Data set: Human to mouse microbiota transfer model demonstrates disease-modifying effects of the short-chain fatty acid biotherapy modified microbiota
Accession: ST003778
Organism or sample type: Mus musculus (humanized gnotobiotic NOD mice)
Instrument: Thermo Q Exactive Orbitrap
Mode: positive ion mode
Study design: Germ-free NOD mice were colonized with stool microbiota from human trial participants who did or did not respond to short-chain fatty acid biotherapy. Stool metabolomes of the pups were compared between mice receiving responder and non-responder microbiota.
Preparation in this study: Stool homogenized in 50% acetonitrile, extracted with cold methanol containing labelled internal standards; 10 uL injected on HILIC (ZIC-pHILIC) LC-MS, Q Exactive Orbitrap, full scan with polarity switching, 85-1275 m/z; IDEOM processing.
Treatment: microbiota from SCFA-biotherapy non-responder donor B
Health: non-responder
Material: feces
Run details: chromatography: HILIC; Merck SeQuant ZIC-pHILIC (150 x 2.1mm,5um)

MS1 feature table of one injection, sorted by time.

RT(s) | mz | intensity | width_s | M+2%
990 | 462.2109 | 1.1e6 | 11 | -
991 | 94.9298 | 3.9e6 | 18 | -
991 | 219.0981 | 1.6e6 | 13 | -
991 | 278.0878 | 1.6e6 | 24 | -
992 | 263.1607 | 5.0e6 | 19 | -
992 | 205.0826 | 1.7e6 | 15 | -
992 | 335.1012 | 1.3e6 | 13 | -
993 | 329.0983 | 2.2e6 | 16 | -
993 | 466.2159 | 1.2e6 | 30 | -
993 | 299.1502 | 1.1e6 | 12 | -
994 | 377.1555 | 3.1e6 | 15 | -
994 | 204.1349 | 1.5e6 | 17 | -
996 | 531.2706 | 2.8e6 | 29 | -
997 | 366.1882 | 1.9e6 | 25 | -
997 | 443.7294 | 1.1e6 | 10 | -
998 | 94.9297 | 4.1e6 | 4 | -
1000 | 471.2198 | 1.3e6 | 32 | -
1000 | 349.1246 | 1.1e6 | 20 | -
1001 | 94.9298 | 4.9e6 | 7 | -
1001 | 308.1712 | 4.1e6 | 31 | -
1001 | 372.1144 | 1.8e6 | 21 | -
1002 | 522.2038 | 3.1e6 | 44 | -
1002 | 393.2140 | 2.2e6 | 16 | -
1004 | 543.1337 | 1.9e6 | 39 | -
1004 | 178.8740 | 1.5e6 | 28 | -
1005 | 160.9019 | 3.3e6 | 45 | -
1007 | 202.6336 | 2.2e6 | 13 | -
1007 | 230.6118 | 2.2e6 | 16 | -
1007 | 285.1815 | 1.6e6 | 48 | -
1007 | 246.1275 | 1.4e6 | 62 | -
1008 | 310.1764 | 1.1e6 | 13 | -
1008 | 403.2559 | 2.3e6 | 15 | -
1008 | 350.1457 | 1.7e6 | 35 | -
1009 | 132.1022 | 3.6e6 | 27 | -
1010 | 257.0904 | 3.6e6 | 13 | -
1010 | 347.2295 | 1.7e6 | 18 | -
1011 | 205.1190 | 1.3e6 | 26 | -
1013 | 285.0965 | 1.3e6 | 12 | -
1013 | 364.1009 | 1.0e6 | 32 | -
1014 | 218.0432 | 3.5e6 | 41 | -
1015 | 320.1097 | 2.0e6 | 18 | -
1015 | 181.0905 | 1.6e6 | 48 | -
1017 | 146.1656 | 3.4e6 | 106 | -
1018 | 287.1011 | 1.3e6 | 24 | -
1018 | 584.1596 | 2.7e6 | 20 | -
1019 | 437.2405 | 1.5e6 | 15 | -
1019 | 198.1607 | 1.1e6 | 15 | -
1020 | 227.1144 | 1.5e6 | 12 | -
1020 | 272.6587 | 1.4e6 | 28 | -
1020 | 495.2311 | 1.3e6 | 18 | -
1020 | 389.1918 | 1.3e6 | 8 | -
1021 | 190.1192 | 1.7e6 | 12 | -
1022 | 144.0659 | 3.5e6 | 50 | -
1022 | 233.1504 | 1.4e6 | 14 | -
1022 | 319.2326 | 1.3e6 | 8 | -
1022 | 309.0868 | 1.2e6 | 15 | -
1022 | 505.2520 | 1.0e6 | 18 | -
1022 | 563.2296 | 1.0e6 | 30 | -
1023 | 420.1974 | 2.1e6 | 11 | -
1023 | 279.6875 | 1.8e6 | 15 | -
1023 | 490.1807 | 1.2e6 | 20 | -
1023 | 421.1970 | 1.0e6 | 8 | -
1024 | 319.1003 | 1.7e6 | 6 | -
1024 | 362.1693 | 1.4e6 | 27 | -
1025 | 675.2701 | 2.9e6 | 12 | -
1025 | 279.1557 | 2.1e6 | 34 | -
1025 | 449.2403 | 1.6e6 | 23 | -
1025 | 319.2129 | 1.4e6 | 5 | -
1026 | 265.1300 | 5.4e6 | 23 | -
1026 | 327.1475 | 3.0e6 | 19 | -
1026 | 363.1515 | 2.1e6 | 17 | -
1026 | 717.4681 | 1.6e6 | 60 | -
1027 | 379.1007 | 2.8e6 | 18 | -
1027 | 273.1572 | 1.2e6 | 15 | -
1028 | 399.2253 | 2.4e6 | 16 | -
1028 | 491.3002 | 2.3e6 | 58 | -
1028 | 323.1561 | 1.4e6 | 15 | -
1028 | 360.1197 | 1.1e6 | 15 | -
1028 | 345.1649 | 1.8e6 | 13 | -
1028 | 218.1253 | 1.6e6 | 15 | -
1028 | 256.1745 | 1.3e6 | 39 | -
1028 | 287.1429 | 1.1e6 | 23 | -
1029 | 301.0437 | 2.0e6 | 14 | -
1029 | 369.1776 | 1.2e6 | 14 | -
1030 | 349.1362 | 4.7e6 | 16 | -
1030 | 516.2054 | 1.6e6 | 16 | -
1031 | 198.1132 | 1.3e6 | 53 | -
1031 | 394.1940 | 1.1e6 | 13 | -
1032 | 335.1567 | 2.4e6 | 18 | -
1032 | 491.2378 | 2.0e6 | 16 | -
1032 | 684.2560 | 2.0e6 | 33 | -
1032 | 377.1308 | 1.3e6 | 18 | -
1032 | 423.1360 | 1.2e6 | 19 | -
1033 | 390.1994 | 3.3e6 | 17 | -
1033 | 293.1714 | 3.0e6 | 14 | -
1035 | 391.1835 | 2.2e6 | 16 | -
1035 | 216.6144 | 1.6e6 | 12 | -
1035 | 435.2263 | 1.1e6 | 14 | -
1036 | 272.1360 | 4.2e6 | 15 | -
1036 | 521.2477 | 1.2e6 | 13 | -
1037 | 94.9298 | 1.6e6 | 14 | -
1038 | 146.1543 | 2.3e6 | 23 | -
1038 | 222.1090 | 2.0e6 | 16 | -
1039 | 387.1624 | 1.2e6 | 19 | -
1039 | 352.1148 | 1.1e6 | 13 | -
1041 | 344.1567 | 2.7e6 | 17 | -
1041 | 278.0877 | 1.7e6 | 17 | -
1042 | 453.2068 | 2.5e6 | 39 | -
1042 | 365.1676 | 2.4e6 | 19 | -
1042 | 425.2146 | 2.4e6 | 20 | -
1042 | 347.1227 | 1.3e6 | 18 | -
1042 | 359.1674 | 1.1e6 | 20 | -
1043 | 326.1452 | 1.8e6 | 32 | -
1043 | 846.3094 | 1.2e6 | 28 | -
1045 | 413.1230 | 1.6e6 | 15 | -
1048 | 422.1706 | 2.3e6 | 25 | -
1048 | 400.2082 | 1.8e6 | 17 | -
1048 | 160.0762 | 1.5e6 | 80 | -
1049 | 383.1239 | 3.0e6 | 19 | -
1050 | 160.0973 | 2.6e6 | 42 | -
1051 | 329.1572 | 2.4e6 | 14 | -
1051 | 277.1760 | 1.8e6 | 40 | -
1051 | 330.0940 | 1.8e6 | 17 | -
1051 | 299.1725 | 1.5e6 | 26 | -
1051 | 178.1080 | 1.3e6 | 39 | -
1054 | 200.0561 | 1.0e6 | 19 | -
1055 | 346.1769 | 1.8e6 | 30 | -
1056 | 349.1363 | 1.6e6 | 21 | -
1057 | 302.1550 | 1.6e6 | 17 | -
1057 | 267.1570 | 1.4e6 | 21 | -
1057 | 195.1240 | 1.4e6 | 17 | -
1058 | 277.1039 | 1.8e6 | 15 | -
1059 | 263.0880 | 1.2e6 | 21 | -
1060 | 291.1556 | 4.8e6 | 37 | -
1061 | 238.0387 | 4.9e6 | 15 | -
1061 | 243.0747 | 1.8e6 | 15 | -
1061 | 438.2089 | 1.3e6 | 21 | -
1062 | 504.1938 | 1.1e6 | 20 | -
1064 | 335.1569 | 1.8e6 | 19 | -
1064 | 741.2728 | 1.1e6 | 21 | -
1065 | 235.1295 | 5.0e6 | 15 | -
1065 | 227.1010 | 1.3e6 | 14 | -
1065 | 359.2179 | 1.3e6 | 43 | -
1066 | 405.1747 | 1.2e6 | 19 | -
1066 | 325.1608 | 1.0e6 | 28 | -
1067 | 388.1839 | 1.2e6 | 18 | -
1067 | 424.1924 | 1.9e6 | 20 | -
1068 | 228.6144 | 1.1e6 | 21 | -
1069 | 269.1421 | 3.8e6 | 21 | -
1069 | 138.1030 | 2.9e6 | 32 | -
1069 | 260.1375 | 1.2e6 | 17 | -
1072 | 456.2211 | 3.1e6 | 22 | -
1073 | 391.1838 | 2.1e6 | 24 | -
1073 | 416.2032 | 1.2e6 | 13 | -
1075 | 248.0771 | 3.1e6 | 15 | -
1075 | 307.1618 | 1.8e6 | 14 | -
1075 | 269.6442 | 1.1e6 | 27 | -
1076 | 379.1834 | 1.4e6 | 21 | -
1077 | 348.1923 | 1.5e6 | 32 | -
1077 | 471.2198 | 1.3e6 | 52 | -
1077 | 249.1449 | 1.3e6 | 14 | -
1077 | 291.0829 | 1.2e6 | 13 | -
1079 | 351.1767 | 3.5e6 | 27 | -
1080 | 276.0720 | 1.2e6 | 14 | -
1081 | 148.1174 | 2.5e6 | 15 | -
1081 | 290.1465 | 2.0e6 | 13 | -
1082 | 148.1239 | 3.8e6 | 22 | -
1082 | 242.1869 | 1.5e6 | 40 | -
1083 | 381.1871 | 1.4e6 | 14 | -
1084 | 294.1816 | 3.4e6 | 28 | -
1085 | 149.1310 | 2.5e6 | 18 | -
1085 | 254.1504 | 2.3e6 | 26 | -
1086 | 295.1506 | 1.9e6 | 44 | -
1087 | 150.1376 | 1.9e6 | 24 | -
1088 | 376.1834 | 1.5e6 | 24 | -
1089 | 148.1140 | 2.7e6 | 9 | -
1089 | 148.1496 | 2.4e6 | 19 | -
1089 | 148.1573 | 2.0e6 | 6 | -
1089 | 307.1774 | 1.1e6 | 51 | -
1089 | 191.1032 | 1.0e6 | 15 | -
1090 | 148.0856 | 1.1e6 | 10 | -
1091 | 263.1607 | 5.3e6 | 54 | -
1091 | 220.1549 | 3.6e6 | 32 | -
1091 | 234.0776 | 3.1e6 | 52 | -
1091 | 323.1972 | 1.8e6 | 20 | -
1091 | 276.1961 | 1.5e6 | 146 | -
1091 | 306.1347 | 1.4e6 | 61 | -
1091 | 383.1233 | 1.3e6 | 14 | -
1091 | 288.1448 | 1.0e6 | 34 | -
1092 | 147.1131 | 1.2e6 | 32 | -
1093 | 324.6795 | 3.4e6 | 37 | -
1093 | 310.0757 | 1.1e6 | 52 | -
1094 | 329.1837 | 1.2e6 | 31 | -
1096 | 323.1604 | 1.3e6 | 43 | -
1097 | 396.1868 | 1.7e6 | 61 | -
1097 | 295.6740 | 2.4e6 | 43 | -
1097 | 275.1360 | 1.0e6 | 15 | -
1098 | 362.1668 | 2.2e6 | 17 | -
1098 | 188.1764 | 1.4e6 | 303 | -
1098 | 223.1119 | 1.3e6 | 17 | -
